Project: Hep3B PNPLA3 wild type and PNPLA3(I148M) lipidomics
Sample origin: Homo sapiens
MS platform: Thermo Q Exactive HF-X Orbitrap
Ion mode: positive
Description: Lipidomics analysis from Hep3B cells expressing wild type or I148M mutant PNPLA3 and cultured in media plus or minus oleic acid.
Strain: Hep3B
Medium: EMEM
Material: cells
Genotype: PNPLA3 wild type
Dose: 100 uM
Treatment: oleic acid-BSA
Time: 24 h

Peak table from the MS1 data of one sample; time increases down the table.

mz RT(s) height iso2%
912.6524 1166 2.8e6 -
621.4876 1166 2.0e6 -
930.0088 1166 1.7e6 -
913.6427 1166 1.6e6 -
1721.4570 1166 1.4e6 -
230.1882 1166 1.2e6 -
1696.4469 1166 8.9e5 -
1032.8949 1166 8.4e5 -
230.4391 1166 7.8e5 -
1803.4515 1166 7.6e5 -
1823.5070 1166 2.9e6 89
961.7956 1166 2.0e6 -
904.7474 1166 1.8e6 -
523.4717 1166 1.5e6 -
1829.4645 1166 1.5e6 -
1753.4347 1166 9.7e5 -
623.5001 1166 8.9e5 -
230.1948 1166 8.5e5 -
778.7635 1166 8.1e5 -
394.3525 1166 8.0e5 -
1000.8984 1166 7.2e5 -
302.7893 1166 7.2e5 -
1442.0022 1166 6.5e5 -
714.6591 1166 6.0e5 -
330.2635 1166 5.8e5 -
1736.4755 1167 8.4e5 -
533.4559 1167 6.7e5 -
275.2770 1167 6.4e5 -
231.0931 1167 6.0e5 -
823.7544 1168 1.5e6 -
1849.5227 1168 8.2e5 74
801.6905 1168 5.8e5 -
659.5126 1168 5.1e5 -
796.7379 1169 4.8e6 -
958.7847 1169 2.2e6 -
913.7255 1169 1.4e6 -
561.4872 1169 1.1e6 -
853.6665 1169 1.1e6 -
985.8018 1169 9.5e5 -
1485.0492 1169 9.4e5 -
883.8124 1169 9.2e5 -
960.8568 1169 8.9e5 -
797.6620 1169 7.0e5 -
204.0977 1169 5.7e5 -
967.7142 1170 3.7e6 32
1002.8094 1170 2.8e6 33
888.7630 1170 2.4e6 -
1565.4115 1170 2.3e6 62
1395.0067 1170 1.9e6 -
887.7083 1170 1.1e6 -
452.3941 1170 9.3e5 -
988.8284 1170 9.3e5 -
947.9036 1170 8.5e5 -
563.5028 1170 5.6e5 -
408.3679 1170 5.3e5 -
1005.8577 1170 5.2e5 -
837.6931 1171 3.2e6 22
369.3512 1171 2.9e6 -
516.5137 1171 1.5e6 -
1548.3888 1171 1.2e6 -
682.6149 1171 1.2e6 -
931.9153 1171 9.4e5 -
914.7769 1171 8.6e5 -
909.8251 1171 4.9e5 -
977.7545 1172 3.2e6 -
863.7101 1172 1.7e6 -
993.7284 1172 1.2e6 -
970.7850 1173 4.4e6 -
968.9153 1173 2.3e6 -
951.8834 1173 2.1e6 -
882.8080 1173 1.2e6 -
1426.9806 1173 5.5e5 -
629.5020 1173 4.8e5 -
969.8361 1174 1.8e6 -
717.6130 1174 1.4e6 -
984.8021 1174 1.4e6 -
1403.9959 1174 1.3e6 59
864.7628 1174 1.2e6 -
383.3305 1174 1.1e6 -
1028.9155 1174 8.4e5 -
951.8046 1174 7.4e6 51
699.6030 1174 3.1e6 -
1451.9868 1174 1.6e6 -
1250.1352 1174 1.5e6 -
1754.4468 1174 1.5e6 -
955.7577 1174 1.1e6 -
760.6748 1174 8.4e5 -
968.8280 1174 5.8e5 -
893.8008 1174 5.2e5 -
1430.0096 1175 3.3e6 -
1456.0236 1175 2.8e6 -
912.7987 1175 2.4e6 -
1729.4300 1175 1.9e6 -
863.2894 1175 1.7e6 -
939.8175 1175 1.7e6 -
878.3141 1175 1.6e6 -
1267.1564 1175 1.5e6 -
419.3151 1175 1.2e6 -
1749.4918 1176 4.3e6 -
1723.4751 1176 3.7e6 -
571.4721 1176 3.3e6 -
625.5185 1176 1.7e6 -
854.7309 1176 1.1e6 -
512.3003 1176 8.9e5 -
217.6843 1176 8.8e5 -
217.6901 1176 8.8e5 -
917.6981 1177 6.0e6 33
1775.5056 1177 3.9e6 98
879.7421 1177 2.7e6 -
718.6455 1177 2.6e6 -
1698.4633 1177 2.1e6 -
888.9716 1177 1.9e6 -
904.6718 1177 1.6e6 -
1781.4635 1177 1.4e6 -
1478.0045 1177 1.2e6 -
889.9610 1177 1.2e6 -
964.9093 1177 1.2e6 -
224.1882 1177 1.1e6 -
1756.4481 1177 9.1e5 -
224.1943 1177 9.0e5 -
927.7397 1178 6.9e6 -
943.7139 1178 2.4e6 -
1801.5189 1178 2.1e6 68
929.7464 1178 1.6e6 -
1827.5312 1178 1.0e6 -
1699.4745 1179 6.4e6 -
1673.4597 1179 5.4e6 -
1647.4413 1179 2.4e6 -
651.5339 1179 1.4e6 -
1432.0152 1179 1.4e6 -
842.6706 1180 4.1e6 -
700.6054 1180 1.7e6 -
906.7625 1180 1.3e6 -
719.6490 1180 1.1e6 -
205.4318 1181 1.5e6 -
205.4366 1181 1.4e6 -
803.7129 1181 1.3e6 -
1628.3969 1181 4.8e6 95
1602.3771 1181 3.9e6 79
815.6513 1181 2.7e6 -
788.2143 1181 2.7e6 -
828.6699 1181 2.5e6 -
816.6539 1181 2.3e6 -
702.6504 1181 2.3e6 -
1577.3718 1181 2.2e6 -
205.1806 1181 1.6e6 -
968.8799 1181 1.4e6 -
850.7555 1182 6.2e6 -
841.6674 1182 5.3e6 -
827.6561 1182 4.4e6 -
1545.3944 1182 4.0e6 -
214.4177 1182 3.5e6 -
814.8986 1182 2.4e6 -
863.7867 1182 2.1e6 -
205.1860 1182 1.7e6 -
1655.4156 1183 3.9e6 -
302.7931 1184 1.5e6 -
211.9404 1184 1.4e6 -
211.9356 1184 1.2e6 -
1680.4286 1185 3.3e6 73
839.5954 1185 3.2e6 -
854.0041 1185 3.1e6 -
996.8006 1185 2.8e6 -
1461.0507 1185 1.6e6 -
211.6845 1185 1.4e6 -
496.4211 1185 1.4e6 -
218.2112 1185 9.6e5 -
902.7805 1186 7.3e6 28
868.6866 1186 3.3e6 -
623.5028 1186 3.2e6 -
1654.4153 1186 3.2e6 -
978.8121 1186 2.5e6 -
829.7275 1186 2.2e6 -
211.6900 1186 1.6e6 -
1777.5211 1187 7.0e6 -
846.6776 1187 4.8e6 -
943.7135 1187 2.9e6 -
1827.5372 1187 2.3e6 -
1731.4483 1187 1.8e6 -
961.8041 1187 1.7e6 -
663.6398 1187 1.1e6 -
302.7889 1187 1.1e6 -
214.4206 1188 3.6e6 -
914.8156 1188 2.4e6 -
953.8030 1188 1.5e6 -
218.4446 1188 9.7e5 -
901.7251 1189 6.2e6 -
879.7330 1189 3.1e6 -
1267.1599 1189 2.2e6 -
917.6992 1189 2.2e6 -
683.6564 1189 2.0e6 -
869.6865 1189 2.0e6 -
658.5093 1189 1.9e6 -
702.5360 1189 1.7e6 -
888.7979 1189 3.6e6 -
1250.1359 1189 3.0e6 -
512.4157 1189 1.3e6 -
218.1885 1189 1.2e6 -
384.3253 1189 1.2e6 -
218.1938 1189 1.1e6 -
394.3525 1189 1.0e6 -
960.8007 1190 2.2e6 -
968.8815 1190 2.2e6 -
1638.4607 1190 2.1e6 -
1706.4431 1190 1.9e6 -
946.8405 1190 1.7e6 -
1663.4752 1190 1.5e6 -
878.7721 1190 1.0e6 -
867.6834 1191 4.6e6 -
665.6546 1191 3.8e6 -
1637.4591 1191 1.2e6 -
855.7421 1192 1.9e6 -
866.2733 1192 1.3e6 -
1665.4831 1192 1.2e6 -
419.3152 1192 1.1e6 -
840.5901 1192 9.1e5 -
928.7946 1193 6.9e6 26
893.6989 1193 5.3e6 -
1729.5116 1193 4.5e6 -
919.7127 1193 3.8e6 -
865.2817 1193 2.2e6 -
880.3544 1193 2.2e6 -
627.5341 1193 1.8e6 -
856.7452 1193 1.7e6 -
784.7293 1193 1.3e6 -
725.6878 1193 1.3e6 -
1754.5205 1194 4.2e6 -
888.7638 1194 3.0e6 -
986.8172 1194 2.1e6 -
760.5832 1194 1.9e6 -
890.9610 1194 1.5e6 -
906.7102 1194 1.4e6 -
565.5662 1194 9.2e5 -
1449.0508 1195 6.0e6 35
955.8158 1195 2.4e6 -
1423.0358 1195 2.4e6 -
1004.8265 1196 7.5e6 -
683.6081 1196 4.7e6 -
599.5031 1196 4.4e6 -
989.8280 1196 2.3e6 -
701.5826 1196 1.5e6 -
600.4670 1196 1.1e6 -
969.7296 1197 7.4e6 48
940.3197 1197 5.9e6 -
957.3964 1197 5.5e6 -
931.7731 1197 5.2e6 -
990.8444 1197 3.9e6 -
941.3102 1197 3.6e6 -
237.1955 1197 2.6e6 -
237.2025 1197 2.2e6 -
482.4048 1197 1.8e6 -
237.4464 1197 1.7e6 -
237.4528 1197 1.6e6 -
1791.5371 1198 5.7e6 81
687.6304 1198 2.6e6 -
313.3208 1198 1.7e6 -
584.4729 1198 1.1e6 -
1739.5058 1198 7.4e6 81
589.5184 1198 4.9e6 -
1652.4785 1198 3.9e6 -
509.4561 1198 2.6e6 -
891.7834 1198 1.7e6 -
1499.0676 1198 1.4e6 -
540.4464 1198 1.2e6 -
535.4715 1199 6.6e6 -
561.4871 1199 6.6e6 -
1777.5222 1199 5.6e6 -
1827.5418 1199 5.5e6 -
905.7528 1199 4.3e6 -
1713.4926 1199 4.1e6 -
623.5029 1199 3.4e6 -
1460.0496 1199 1.6e6 -
230.6920 1199 1.2e6 -
1715.5032 1200 6.7e6 64
978.8094 1200 5.9e6 -
563.5032 1200 5.9e6 -
1689.4905 1200 4.5e6 88
943.7144 1200 4.1e6 -
813.6921 1200 3.4e6 -
1678.4926 1200 3.1e6 -
1663.4732 1200 2.6e6 72
901.7253 1200 2.1e6 -
839.7091 1201 5.2e6 -
890.7800 1201 3.3e6 -
551.5026 1201 2.6e6 -
537.4867 1201 1.7e6 -
968.8821 1201 1.6e6 -
962.8160 1202 6.5e6 58
878.7281 1202 5.9e6 -
851.7085 1202 4.5e6 -
214.4187 1202 3.1e6 -
916.7920 1202 3.1e6 -
894.7017 1202 1.9e6 -
867.6835 1202 1.8e6 -
1458.0413 1202 1.8e6 -
1701.4910 1202 1.7e6 -
704.6288 1202 1.2e6 -
548.4748 1202 1.1e6 -
892.7927 1202 1.1e6 -
218.2111 1202 1.0e6 -
587.5028 1203 3.2e6 -
942.8119 1203 2.0e6 -
881.6990 1203 1.7e6 -
907.7185 1203 1.3e6 -
637.6234 1203 1.0e6 -
438.3784 1203 9.5e5 -
865.7249 1204 6.0e6 -
891.7403 1204 4.4e6 -
723.6010 1204 2.6e6 -
1769.5423 1204 2.1e6 -
664.4564 1205 9.8e5 -
971.7454 1206 3.2e6 -
1794.5585 1206 2.9e6 -
1768.5382 1207 4.6e6 -
966.8439 1207 4.0e6 -
917.6260 1207 3.3e6 -
556.4410 1207 1.5e6 -
907.7739 1208 6.8e6 -
1837.5278 1208 4.0e6 -
965.8306 1208 3.5e6 -
231.1956 1208 3.1e6 -
231.2025 1208 3.0e6 -
1811.5120 1208 2.0e6 -
700.6061 1208 1.9e6 -
1819.5664 1208 1.7e6 -
658.5952 1208 1.6e6 -
231.4465 1208 2.0e6 -
231.4530 1208 1.8e6 -
955.7706 1209 6.7e6 33
651.5340 1209 6.0e6 -
1884.6067 1209 4.8e6 -
933.7883 1209 4.1e6 -
881.7530 1209 4.0e6 -
1006.8415 1209 3.3e6 -
919.7149 1209 3.2e6 -
940.8245 1209 2.0e6 -
599.5025 1210 4.3e6 -
931.8149 1211 4.0e6 -
904.7937 1212 5.0e6 -
1711.4789 1212 4.3e6 -
857.7588 1212 3.2e6 -
212.4392 1212 2.5e6 -
856.0481 1213 7.0e6 -
841.5835 1213 6.7e6 -
218.6918 1213 3.7e6 -
575.5290 1213 3.1e6 -
212.1883 1213 2.7e6 -
1685.4589 1213 2.6e6 -
218.9485 1213 2.5e6 -
869.6979 1213 2.5e6 -
215.4056 1213 2.3e6 -
214.4211 1214 6.9e6 -
1635.5220 1214 5.0e6 -
842.5752 1214 3.5e6 -
882.4014 1215 7.3e6 -
867.2658 1215 7.0e6 -
868.2585 1215 4.4e6 -
883.4167 1215 4.1e6 -
831.7412 1215 3.4e6 -
218.9432 1215 2.6e6 -
302.7891 1215 2.4e6 -
339.2890 1215 2.4e6 -
549.5125 1215 2.2e6 -
212.4445 1215 1.8e6 -
218.6982 1216 3.3e6 -
212.1939 1216 2.7e6 -
827.7095 1217 5.5e6 -
1601.4615 1217 4.9e6 -
225.1958 1217 2.4e6 -
883.7737 1218 5.2e6 -
908.7599 1218 4.8e6 -
892.9478 1218 4.7e6 -
1833.5852 1218 4.5e6 -
893.9359 1218 3.6e6 -
225.2021 1218 2.7e6 -
1807.5658 1219 4.7e6 -
1710.4753 1219 3.5e6 -
702.6508 1219 1.9e6 -
225.4524 1219 1.3e6 -
1763.5122 1220 3.6e6 -
1736.4983 1220 3.0e6 -
895.7145 1221 2.9e6 -
687.6299 1221 2.4e6 -
881.7470 1221 2.1e6 -
1693.5234 1222 3.7e6 77
746.6594 1222 2.4e6 -
1667.5080 1222 1.6e6 -
860.7679 1223 3.5e6 -
1788.5298 1223 2.6e6 69
1835.5996 1224 7.3e6 94
956.8242 1224 6.3e6 31
909.7832 1224 5.0e6 -
982.8395 1224 4.7e6 -
1026.8448 1224 3.7e6 -
921.7293 1224 3.6e6 51
231.7060 1224 1.6e6 -
231.6997 1224 1.4e6 -
834.7545 1225 2.2e6 -
1722.5467 1225 2.1e6 -
699.6027 1225 2.8e6 -
